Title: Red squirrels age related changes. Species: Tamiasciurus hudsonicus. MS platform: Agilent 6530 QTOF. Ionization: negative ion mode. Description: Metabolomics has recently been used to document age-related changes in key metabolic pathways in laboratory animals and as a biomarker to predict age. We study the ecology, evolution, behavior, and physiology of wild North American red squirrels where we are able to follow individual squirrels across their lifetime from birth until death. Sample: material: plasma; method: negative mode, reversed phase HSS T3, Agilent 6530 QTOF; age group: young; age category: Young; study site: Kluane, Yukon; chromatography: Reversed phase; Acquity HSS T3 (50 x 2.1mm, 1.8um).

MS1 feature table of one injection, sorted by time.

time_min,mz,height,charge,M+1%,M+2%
2.90,195.810,1.9e3,-,-,-
2.90,259.815,1.8e3,-,-,-
2.91,197.807,2.2e3,-,-,-
2.91,227.997,1.9e3,-,-,-
2.92,225.060,1.9e3,-,-,-
2.92,329.086,1.7e3,-,-,-
2.93,162.839,1.0e4,-,-,-
2.93,160.841,1.2e4,-,-,-
2.94,164.835,3.7e3,-,-,-
2.94,233.013,3.4e3,-,-,-
2.98,145.051,4.1e3,-,-,-
2.99,185.043,4.8e3,-,-,-
2.99,212.056,3.1e3,-,-,-
2.99,197.026,1.7e3,-,-,-
3.00,279.108,1.7e3,-,-,-
3.01,135.031,1.7e3,-,-,-
3.02,161.079,7.3e3,1,10,-
3.03,207.051,3.6e3,-,-,-
3.04,156.066,1.2e4,-,-,-
3.06,130.087,2.5e3,-,-,-
3.06,205.073,2.1e3,-,-,-
3.07,178.977,1.7e3,-,-,-
3.09,59.015,2.3e3,-,-,-
3.10,194.045,2.9e3,-,-,-
3.13,368.972,4.1e3,-,-,-
3.14,230.951,2.9e3,-,-,-
3.14,240.979,4.0e3,1,15,-
3.17,343.067,2.2e3,-,-,-
3.18,167.032,3.4e3,1,12,-
3.19,153.055,1.9e3,-,-,-
3.20,213.039,2.1e3,-,-,-
3.23,217.015,2.1e3,-,-,-
3.24,149.025,3.3e3,1,10,-
3.31,382.100,3.9e3,1,25,-
3.32,352.103,1.9e3,-,-,-
3.34,174.956,3.5e3,-,-,-
3.35,313.077,2.9e3,-,-,-
3.38,261.010,2.0e3,-,-,-
3.39,254.080,1.2e4,-,-,-
3.39,437.214,8.6e3,1,17,-
3.39,286.091,6.3e3,-,-,-
3.39,276.062,4.6e3,1,18,33
3.39,343.977,3.1e3,-,-,-
3.39,358.148,2.8e3,-,-,-
3.39,255.086,2.1e3,-,-,-
3.39,238.075,1.7e3,1,24,-
3.39,459.196,1.7e3,1,27,-
3.39,256.078,4.6e3,-,-,-
3.39,246.998,2.3e3,-,-,-
3.39,345.974,2.0e3,-,-,-
3.40,247.002,2.4e3,-,-,-
3.41,249.038,1.8e3,-,-,-
3.42,313.057,6.0e3,1,14,-
3.43,212.003,4.4e3,-,-,-
3.44,176.038,6.5e3,-,-,-
3.46,212.053,2.8e3,-,-,-
3.47,216.981,2.5e3,-,-,-
3.49,217.018,2.4e3,-,-,-
3.49,185.043,1.1e4,1,8,-
3.49,247.014,1.8e3,-,-,-
3.50,194.045,8.2e3,1,12,-
3.50,213.042,1.7e3,-,-,-
3.51,177.012,2.0e3,-,-,-
3.51,242.932,1.8e3,-,-,-
3.52,257.100,6.8e3,1,14,-
3.54,339.073,2.7e3,-,-,-
3.54,175.014,6.5e3,-,-,-
3.54,339.069,3.2e3,-,-,-
3.55,119.041,3.5e3,-,-,-
3.59,309.144,2.9e3,-,-,-
3.60,343.067,6.3e3,-,-,-
3.60,217.023,3.4e3,-,-,-
3.60,216.086,2.7e3,-,-,-
3.60,215.033,2.6e3,-,-,-
3.60,709.151,2.3e3,-,-,-
3.60,304.052,2.0e3,-,-,-
3.61,483.076,1.2e4,1,23,6
3.61,343.124,9.9e3,1,18,41
3.61,235.118,2.2e3,-,-,-
3.62,71.051,4.6e3,-,-,-
3.62,289.097,3.8e3,-,-,-
3.62,321.141,3.0e3,-,-,-
3.62,197.045,2.6e3,-,-,-
3.62,549.191,2.3e3,1,46,49
3.63,237.046,3.1e3,-,-,-
3.63,489.111,2.1e3,1,31,-
3.64,299.074,6.8e3,1,33,24
3.64,487.113,3.2e3,-,-,-
3.64,303.072,2.7e3,-,-,-
3.64,221.092,2.4e3,-,-,-
3.65,649.209,5.0e3,1,53,-
3.65,497.140,3.1e3,1,37,42
3.65,292.129,1.8e3,-,-,-
3.65,497.070,1.8e3,-,-,-
3.66,191.019,1.2e4,1,7,-
3.66,411.165,1.2e4,1,23,-
3.66,839.310,7.4e3,1,53,84
3.66,274.045,2.8e3,-,-,-
3.66,433.149,2.7e3,-,-,-
3.67,249.087,4.7e3,1,17,-
3.67,868.264,4.5e3,1,56,72
3.67,116.051,3.9e3,-,-,-
3.67,665.182,3.8e3,1,49,65
3.67,272.073,3.6e3,-,-,-
3.67,212.003,3.1e3,-,-,-
3.67,265.067,2.0e3,-,-,-
3.68,655.226,7.4e3,1,47,57
3.68,194.081,3.9e3,-,-,-
3.68,651.206,3.2e3,1,43,-
3.68,243.053,3.2e3,-,-,-
3.68,427.099,2.0e3,1,33,-
3.68,385.141,1.9e3,1,30,-
3.68,445.126,1.9e3,-,-,-
3.68,875.281,1.8e3,1,49,87
3.69,491.123,3.3e3,1,28,-
3.69,497.134,2.9e3,-,-,-
3.69,523.142,2.0e3,-,-,-
3.69,383.142,1.6e3,-,-,-
3.69,324.007,2.9e3,-,-,-
3.69,189.076,2.6e3,-,-,-
3.70,323.014,4.3e3,-,-,-
3.70,230.013,2.6e3,-,-,-
3.70,307.098,2.4e3,1,26,-
3.70,371.122,2.3e3,1,27,-
3.70,285.060,1.8e3,-,-,-
3.71,247.028,3.0e3,-,-,-
3.72,253.062,8.0e3,-,-,-
3.72,273.066,3.8e3,-,-,-
3.73,217.028,2.4e3,-,-,-
3.73,343.989,2.4e3,-,-,-
3.74,333.041,2.8e3,-,-,-
3.74,339.057,2.3e3,-,-,-
3.75,382.100,2.9e3,-,-,-
3.76,215.034,3.2e3,-,-,-
3.76,239.009,2.1e3,-,-,-
3.77,175.063,2.1e3,-,-,-
3.78,375.180,3.8e3,1,22,32
3.78,197.024,2.9e3,-,-,-
3.78,178.977,1.8e3,-,-,-
3.81,365.133,1.9e3,-,-,-
3.83,249.038,3.9e3,-,-,-
3.83,373.093,1.8e3,-,-,-
3.84,137.025,1.9e3,-,-,-
3.84,164.835,1.9e3,-,-,-
3.85,160.841,6.5e3,-,-,-
3.85,162.838,6.4e3,-,-,-
3.88,255.822,3.3e3,-,-,-
3.88,374.958,2.2e3,-,-,-
3.89,343.020,6.3e3,-,-,-
3.89,323.033,2.7e3,-,-,-
3.92,305.915,2.3e3,-,-,-
3.95,218.104,9.1e3,1,13,-
3.95,504.174,3.4e3,1,34,-
3.95,254.081,3.2e3,1,14,34
3.96,422.114,2.9e3,1,22,-
3.97,264.109,2.3e3,-,-,-
3.99,489.073,1.1e4,-,-,-
3.99,375.034,4.1e3,-,-,-
3.99,511.054,3.0e3,1,23,-
4.00,247.028,6.1e3,1,11,-
4.02,305.035,2.6e3,-,-,-
4.02,651.072,1.8e3,-,-,-
4.02,923.146,1.7e3,1,51,-
4.03,345.017,2.2e3,-,-,-
4.03,305.033,2.2e3,-,-,-
4.04,156.066,8.2e3,-,-,-
4.05,409.927,8.5e3,-,-,-
4.05,198.989,2.2e3,-,-,-
4.07,230.997,2.2e3,-,-,-
4.08,369.014,3.7e3,-,-,-
4.08,447.901,3.2e3,-,-,-
4.09,191.023,2.2e3,-,-,-
4.09,384.988,1.8e3,-,-,-
4.09,625.050,3.5e3,1,32,22
4.09,383.030,3.5e3,-,-,-
4.09,109.030,2.8e3,-,-,-
4.09,895.145,2.2e3,1,42,-
4.10,321.038,6.4e3,-,-,-
4.10,308.048,5.4e3,-,-,-
4.10,609.079,5.0e3,1,30,11
4.10,175.024,4.9e3,1,9,-
4.10,615.095,4.0e3,-,-,-
4.10,113.021,3.7e3,-,-,-
4.10,624.043,3.3e3,-,-,-
4.10,261.006,2.7e3,1,23,-
4.10,917.129,2.0e3,1,36,-
4.12,445.903,3.9e3,1,18,-
4.13,411.924,5.8e3,-,-,-
4.15,255.822,5.0e3,-,-,-
4.15,257.819,4.3e3,-,-,-
4.15,555.135,4.1e3,1,31,-
4.17,160.841,1.0e4,-,-,-
4.17,164.835,3.2e3,-,-,-
4.17,577.119,2.0e3,1,35,-
4.18,162.838,9.5e3,-,-,-
4.18,137.024,4.3e3,-,-,-
4.18,224.056,1.7e3,-,-,-
4.19,190.054,1.2e4,-,-,-
4.19,186.054,3.5e3,1,22,-
4.19,197.023,1.8e3,-,-,-
